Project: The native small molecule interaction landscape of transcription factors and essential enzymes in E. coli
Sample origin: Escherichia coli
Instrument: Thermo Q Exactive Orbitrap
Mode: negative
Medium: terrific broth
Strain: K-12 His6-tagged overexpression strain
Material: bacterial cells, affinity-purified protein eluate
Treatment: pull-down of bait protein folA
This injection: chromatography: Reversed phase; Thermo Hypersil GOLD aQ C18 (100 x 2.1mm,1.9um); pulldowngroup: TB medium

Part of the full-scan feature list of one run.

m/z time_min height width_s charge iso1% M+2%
195.905 5.47 9.8e5 43 1 8 2
172.957 5.47 8.6e5 250 - - -
272.883 5.47 7.5e5 58 - - -
192.910 5.47 2.9e5 59 - - -
196.902 5.47 2.5e5 40 - - -
133.068 5.49 5.5e5 18 1 6 -
159.083 5.85 1.5e6 16 1 8 4
167.052 5.95 2.6e5 105 1 10 -
157.122 6.08 1.5e6 14 1 10 -
154.946 6.19 4.4e5 189 - - -
227.165 6.33 2.3e5 10 1 14 -
117.927 6.35 1.1e6 135 - - -
116.927 6.46 9.2e6 174 - - -
240.870 6.46 8.3e5 63 - - -
237.870 6.46 5.7e5 59 - - -
234.871 6.46 5.1e5 63 - - -
242.872 6.46 3.5e5 63 - - -
236.870 6.46 3.3e5 63 - - -
239.871 6.46 3.3e5 63 - - -
114.933 6.46 2.5e5 133 - - -
293.175 6.48 8.7e5 11 1 19 -
238.869 6.48 6.3e5 61 - - -
118.925 6.48 3.0e5 135 - - -
171.138 6.50 7.9e5 14 1 11 -
221.121 6.60 3.9e5 7 1 11 -
161.893 6.64 3.4e5 115 - - -
355.204 6.64 2.0e5 6 1 19 -
387.193 6.68 3.5e5 9 1 21 -
185.154 6.68 2.4e5 25 - - -
164.894 6.73 3.4e5 116 - - -
221.121 6.77 1.6e6 5 1 10 -
431.220 6.83 1.1e6 6 1 23 -
199.169 6.85 2.2e6 11 1 13 -
165.040 6.87 2.4e6 10 1 4 6
193.071 6.87 1.0e6 9 1 5 5
149.008 6.87 5.0e5 12 - - -
279.917 6.89 4.2e5 6 - - -
166.039 6.89 2.1e5 11 - - -
475.246 6.91 2.7e6 6 1 24 4
412.966 6.91 2.5e5 7 - - -
270.207 6.91 2.2e5 7 - - -
519.272 6.97 2.8e6 6 1 27 5
125.899 6.97 2.6e5 106 - - -
213.185 6.99 5.7e5 9 1 13 -
563.298 7.01 2.6e6 6 1 30 6
121.064 7.01 5.2e5 17 1 8 -
299.259 7.01 4.7e5 6 1 16 -
494.969 7.03 2.8e5 5 - - -
607.325 7.05 2.0e6 6 1 33 7
651.351 7.07 1.6e6 6 1 33 8
695.377 7.11 1.1e6 6 1 36 9
162.892 7.11 8.6e5 117 - - -
739.403 7.11 7.0e5 6 1 36 -
227.201 7.13 1.4e7 6 1 16 1
159.893 7.15 5.5e5 117 - - -
783.429 7.15 3.7e5 6 1 40 -
184.983 7.19 1.0e6 5 - - -
160.891 7.19 5.7e5 118 - - -
226.181 7.19 3.7e5 10 - - -
156.894 7.21 5.2e5 120 - - -
179.055 7.21 2.0e5 9 - - -
361.205 7.23 1.1e6 5 1 22 -
120.995 7.23 6.7e5 5 - - -
365.233 7.23 2.9e5 6 - - -
549.283 7.23 2.1e5 6 1 37 -
239.059 7.25 3.9e6 7 1 2 11
297.152 7.25 3.4e6 7 1 18 -
223.028 7.25 2.4e6 6 1 3 10
240.058 7.25 4.5e5 7 - - -
224.027 7.25 3.0e5 6 - - -
125.899 7.25 2.9e5 15 - - -
265.147 7.27 1.2e8 5 1 13 4
648.418 7.27 1.8e6 5 1 35 -
365.072 7.27 1.7e6 5 1 20 6
553.284 7.27 3.2e5 5 - - -
594.962 7.27 3.0e5 5 - - -
305.178 7.27 2.8e5 5 - - -
408.206 7.27 2.7e5 5 - - -
253.217 7.27 2.7e5 7 - - -
671.440 7.27 2.1e5 7 - - -
241.217 7.29 4.6e6 6 1 16 1
409.259 7.29 4.2e5 6 1 24 -
158.892 7.31 3.4e5 116 - - -
216.853 7.33 7.5e5 95 - - -
145.049 7.33 4.8e5 7 - - -
453.285 7.33 4.5e5 6 1 28 -
385.165 7.33 4.5e5 6 1 26 -
431.170 7.33 4.0e5 5 - - -
180.841 7.33 2.9e5 33 - - -
178.843 7.33 2.7e5 36 - - -
266.111 7.33 2.3e5 4 - - -
119.049 7.33 2.1e5 5 - - -
321.174 7.35 3.0e6 5 1 14 6
134.893 7.35 2.9e6 63 - - -
194.905 7.35 1.4e6 10 - - -
136.890 7.35 9.0e5 63 - - -
123.901 7.35 7.9e5 147 - - -
272.883 7.35 3.5e5 8 - - -
135.893 7.35 3.0e5 96 - - -
161.912 7.35 2.2e5 106 - - -
214.832 7.35 2.0e5 84 - - -
497.311 7.37 5.7e5 6 1 33 -
279.232 7.37 3.0e5 6 1 22 -
165.073 7.37 2.7e5 28 - - -
271.227 7.37 2.5e5 7 - - -
311.168 7.39 6.4e6 8 1 18 5
541.337 7.39 5.6e5 6 1 30 -
144.963 7.41 1.8e6 97 - - -
228.965 7.41 3.4e5 25 - - -
279.163 7.41 3.3e5 6 - - -
585.364 7.41 3.2e5 6 - - -
309.174 7.43 4.6e5 5 - - -
255.232 7.45 1.5e8 6 1 17 1
301.238 7.45 3.0e5 5 - - -
267.232 7.45 2.3e5 8 - - -
345.210 7.47 8.5e6 5 1 21 5
105.000 7.47 5.9e6 5 1 4 5
445.135 7.47 8.2e5 5 - - -
125.899 7.47 2.2e5 31 - - -
374.244 7.51 4.0e5 5 - - -
555.299 7.51 2.1e5 6 - - -
353.200 7.53 3.5e5 5 - - -
325.184 7.55 3.5e7 8 1 20 4
281.248 7.55 7.0e6 6 1 20 -
196.983 7.55 2.7e6 6 1 5 -
218.985 7.55 8.0e5 8 - - -
385.178 7.55 6.4e5 5 - - -
425.109 7.55 5.8e5 6 1 26 -
156.012 7.55 5.6e5 6 - - -
356.000 7.55 4.4e5 5 - - -
183.010 7.55 2.8e5 8 - - -
402.006 7.55 2.7e5 6 - - -
768.490 7.55 2.0e5 6 1 58 -
293.179 7.57 2.7e6 5 1 15 -
337.151 7.57 6.2e5 4 - - -
788.974 7.59 2.5e5 4 - - -
163.060 7.61 6.5e5 21 - - -
279.123 7.61 4.8e5 5 - - -
212.074 7.61 3.7e5 443 - - -
193.071 7.61 3.1e5 7 - - -
299.258 7.61 2.6e5 6 - - -
269.248 7.63 4.4e6 8 1 18 2
529.304 7.65 6.7e5 4 - - -
485.278 7.65 5.8e5 5 - - -
389.254 7.67 4.9e5 33 - - -
573.331 7.67 4.5e5 5 - - -
617.357 7.67 2.7e5 5 - - -
339.199 7.69 6.7e6 8 1 20 5
135.044 7.69 3.0e6 6 1 9 -
347.243 7.69 7.6e5 5 1 19 -
307.194 7.73 2.8e5 5 - - -
295.264 7.75 3.6e5 6 - - -
337.205 7.77 4.0e6 5 1 16 -
267.091 7.77 2.5e6 6 - - -
413.196 7.77 6.6e5 7 1 28 -
251.059 7.77 6.5e5 6 - - -
268.090 7.77 2.4e5 6 - - -
269.087 7.77 2.2e5 6 - - -
481.246 7.79 2.9e5 7 2 61 -
584.303 7.79 2.7e5 7 2 73 -
562.290 7.79 2.3e5 8 2 61 -
503.259 7.81 3.5e5 7 2 55 -
417.249 7.81 2.0e5 17 1 38 -
283.264 7.82 2.1e8 5 1 20 2
473.282 7.82 1.1e6 5 1 32 -
525.272 7.82 5.0e5 6 2 46 -
606.316 7.82 3.2e5 6 2 49 -
379.251 7.82 3.2e5 5 - - -
423.384 7.82 2.9e5 6 1 34 -
628.330 7.82 2.6e5 7 2 72 -
381.231 7.84 2.7e6 5 1 19 -
547.285 7.84 4.3e5 6 2 49 -
569.298 7.84 3.6e5 6 2 67 -
650.343 7.84 2.2e5 7 2 83 -
591.312 7.86 3.3e5 5 2 67 -
613.324 7.86 2.7e5 7 2 69 -
321.210 7.88 1.5e6 5 - - -
165.040 7.88 1.1e6 8 - - -
313.078 7.88 1.0e6 6 - - -
425.257 7.90 1.0e6 5 - - -
469.283 7.94 6.8e5 6 - - -
564.343 7.96 1.0e6 5 - - -
513.309 7.96 4.8e5 5 - - -
346.177 7.96 4.2e5 4 - - -
557.336 7.98 2.3e5 5 - - -
297.279 8.02 6.0e5 5 1 21 -
587.371 8.06 5.4e5 6 1 33 -
365.236 8.06 4.5e5 5 - - -
409.262 8.12 2.9e5 6 - - -
539.266 8.12 2.0e5 7 - - -
720.423 8.14 2.1e5 5 - - -
631.397 8.16 7.6e5 6 1 36 -
364.270 8.20 3.4e5 11 1 19 -
311.295 8.22 4.7e6 5 1 22 -
675.423 8.22 7.4e5 6 1 42 -
295.122 8.22 4.8e5 5 - - -
337.311 8.24 5.1e5 5 - - -
375.275 8.24 3.8e5 5 - - -
465.252 8.24 3.4e5 26 - - -
465.430 8.24 2.8e5 8 1 38 -
719.450 8.26 3.9e5 6 1 42 -
468.281 8.30 6.6e5 38 - - -
441.262 8.30 5.2e5 18 1 31 35
391.234 8.30 3.2e5 25 1 29 -
763.477 8.30 2.7e5 6 - - -
341.109 8.30 2.6e5 5 - - -
689.445 8.30 2.5e5 8 - - -
557.369 8.32 6.8e5 6 1 32 -
469.316 8.32 5.6e5 6 - - -
601.395 8.32 4.7e5 6 1 40 -
645.420 8.32 3.3e5 6 1 40 -
425.290 8.32 2.3e5 6 - - -
329.288 8.34 1.3e7 47 1 20 4
193.071 8.34 1.6e6 6 - - -
165.040 8.34 1.5e6 6 - - -
927.559 8.34 1.5e6 6 1 55 19
839.507 8.34 1.4e6 6 1 47 12
267.091 8.34 1.4e6 5 - - -
1015.612 8.34 1.0e6 6 1 59 21
795.481 8.34 9.9e5 6 1 49 -
1059.638 8.34 8.3e5 6 1 57 22
513.342 8.34 8.1e5 6 1 34 -
751.455 8.34 6.4e5 5 1 42 -
1103.664 8.34 5.8e5 6 1 70 26
149.008 8.34 4.3e5 7 - - -
1147.689 8.34 4.3e5 6 1 51 -
251.059 8.34 3.6e5 5 - - -
559.348 8.34 2.6e5 5 - - -
707.429 8.34 2.3e5 5 - - -
1191.716 8.34 2.2e5 5 1 76 -
603.374 8.34 2.0e5 5 - - -
327.308 8.36 1.1e7 34 - - -
883.533 8.36 1.5e6 6 1 53 17
971.586 8.36 1.3e6 6 1 59 20
939.559 8.36 3.7e5 6 1 50 -
357.283 8.36 2.9e5 34 - - -
1027.612 8.36 2.6e5 6 - - -
851.505 8.38 3.4e5 6 - - -
895.533 8.38 3.3e5 6 1 62 -
983.585 8.38 2.7e5 6 1 66 -
807.481 8.38 2.5e5 5 1 46 -
1425.861 8.38 2.1e5 6 - - -
1161.705 8.40 8.0e6 6 1 66 27
205.159 8.40 7.9e6 6 1 16 -
1205.731 8.40 5.3e6 6 1 65 28
1249.757 8.40 3.0e6 5 1 68 30
1293.783 8.40 1.6e6 6 1 87 40
677.418 8.40 1.4e6 6 1 41 -
1337.809 8.40 9.0e5 6 1 80 42
1381.836 8.40 4.9e5 6 1 81 43
897.550 8.42 4.8e7 5 1 52 16
853.524 8.42 4.4e7 5 1 50 16
941.576 8.42 4.4e7 5 1 55 18
985.602 8.42 3.5e7 5 1 59 19
809.497 8.42 3.3e7 5 1 51 14
1029.628 8.42 2.7e7 5 1 59 20
765.470 8.42 1.8e7 5 1 46 12
1073.653 8.42 1.8e7 6 1 61 22
1117.679 8.42 1.2e7 6 1 64 23
721.444 8.42 6.9e6 6 1 45 13
297.046 8.42 2.5e5 7 - - -
301.166 8.44 2.3e5 7 - - -
1131.695 8.46 1.8e6 6 1 64 25
1175.721 8.46 1.0e6 6 1 68 31
1219.747 8.46 6.7e5 7 1 80 32
1263.773 8.46 3.9e5 6 1 82 40
1307.798 8.46 2.9e5 5 1 52 -
911.565 8.48 6.4e6 6 1 54 16
955.591 8.48 5.9e6 6 1 56 18
867.538 8.48 5.7e6 6 1 52 16
999.617 8.48 5.0e6 6 1 59 20
823.512 8.48 4.3e6 6 1 48 14
1043.643 8.48 3.6e6 6 1 64 24
1087.669 8.48 2.6e6 6 1 68 22
779.486 8.48 2.4e6 6 1 47 11
328.312 8.48 2.3e6 30 - - -
735.460 8.48 9.4e5 6 1 48 -
703.427 8.49 6.1e5 6 1 38 -
659.437 8.49 3.6e5 5 - - -
747.453 8.49 3.5e5 5 - - -
705.443 8.49 2.9e5 6 - - -
615.411 8.51 3.0e5 7 - - -
615.374 8.53 1.1e6 6 1 30 -
659.401 8.53 7.3e5 6 1 34 -
969.607 8.53 6.2e5 6 1 63 -
881.554 8.53 5.7e5 6 1 50 -
617.390 8.53 5.4e5 7 1 37 -
1013.632 8.53 5.1e5 7 1 60 -
1057.659 8.53 4.9e5 5 1 54 -
837.528 8.53 4.3e5 6 1 49 -
661.416 8.53 3.9e5 7 - - -
571.383 8.53 3.8e5 6 - - -
1101.685 8.53 2.6e5 6 1 76 -
793.500 8.53 2.3e5 7 - - -
1145.711 8.53 2.1e5 6 1 57 -
219.175 8.55 6.5e6 9 1 16 -
571.348 8.55 8.0e5 6 1 37 -
925.580 8.55 6.0e5 6 1 50 -
527.323 8.57 6.2e5 5 - - -
573.364 8.57 4.4e5 7 1 29 -
483.296 8.57 3.4e5 6 - - -
527.358 8.57 2.6e5 6 - - -
405.286 8.59 2.9e7 42 1 26 -
331.267 8.59 5.5e6 36 1 20 4
387.275 8.59 1.5e6 21 1 28 20
407.265 8.59 1.5e6 35 1 26 -
168.998 8.59 1.3e6 59 - - -
329.251 8.59 7.5e5 28 1 22 -
172.957 8.59 7.4e5 36 - - -
391.234 8.59 4.3e5 20 1 24 -
228.965 8.59 2.9e5 27 - - -
529.338 8.59 2.2e5 7 - - -
449.221 8.59 2.0e5 23 - - -
403.270 8.61 7.3e5 29 1 27 -
323.153 8.61 6.7e5 3 - - -
152.967 8.61 2.9e5 38 - - -
343.267 8.61 2.8e5 24 - - -
345.283 8.61 2.8e5 23 - - -
339.326 8.63 9.8e5 6 - - -
154.946 8.63 4.8e5 36 - - -
408.285 8.65 4.8e5 35 - - -
389.254 8.65 4.5e5 41 - - -
419.265 8.65 2.4e5 20 - - -
175.060 8.65 2.4e5 48 - - -
467.286 8.65 2.1e5 53 - - -
432.296 8.67 2.8e5 35 - - -
507.478 8.71 2.2e5 10 1 47 -
407.293 8.73 5.4e5 39 - - -
169.031 8.73 5.3e5 37 - - -
233.190 8.73 3.8e5 12 - - -
226.986 8.73 3.7e5 65 - - -
395.389 8.73 2.7e5 10 - - -
437.239 8.73 2.5e5 22 - - -
321.192 8.75 3.3e5 12 - - -
367.197 8.75 3.3e5 8 - - -
407.283 8.78 1.6e6 36 - - -
167.019 8.78 9.3e5 75 - - -
483.262 8.78 4.9e5 48 1 34 -
465.252 8.80 9.1e5 43 1 30 -
461.294 8.80 4.6e5 49 1 36 -
404.309 8.80 4.1e5 51 - - -
481.283 8.80 2.6e5 50 - - -
419.301 8.80 2.5e5 46 - - -
385.295 8.80 2.3e5 50 - - -
794.571 8.80 2.1e5 38 - - -
443.242 8.82 3.1e5 58 1 33 52
327.272 8.84 3.4e5 57 - - -
697.291 8.86 2.0e6 3 1 43 -
403.306 8.86 1.7e6 51 - - -
681.296 8.86 1.3e6 5 1 40 -
477.325 8.86 6.3e5 48 1 39 -
501.229 8.86 2.7e5 51 - - -
793.568 8.86 2.7e5 39 - - -
433.316 8.86 2.3e5 46 - - -
465.270 8.88 2.8e5 49 - - -
449.294 8.94 3.2e5 80 - - -
375.257 9.04 9.7e5 42 1 19 -
378.276 9.11 2.1e6 56 1 11 -
250.144 9.11 4.2e5 6 - - -
453.270 9.15 1.2e6 54 1 33 -
1199.794 9.23 2.9e5 12 1 67 -
379.268 9.23 2.6e5 58 - - -
1243.820 9.23 2.1e5 14 - - -
1067.715 9.27 3.5e5 13 1 67 -
1111.742 9.27 3.2e5 15 1 74 -
1023.689 9.27 2.9e5 14 1 76 -
1155.767 9.27 2.8e5 13 1 85 -
511.257 9.29 9.4e5 52 1 35 -
435.260 9.29 8.5e5 45 1 27 -
979.664 9.29 2.4e5 12 1 73 -
407.293 9.34 2.1e5 8 - - -
367.243 9.40 3.7e5 60 - - -
527.322 9.42 2.0e5 38 - - -
525.328 9.65 3.7e5 7 - - -
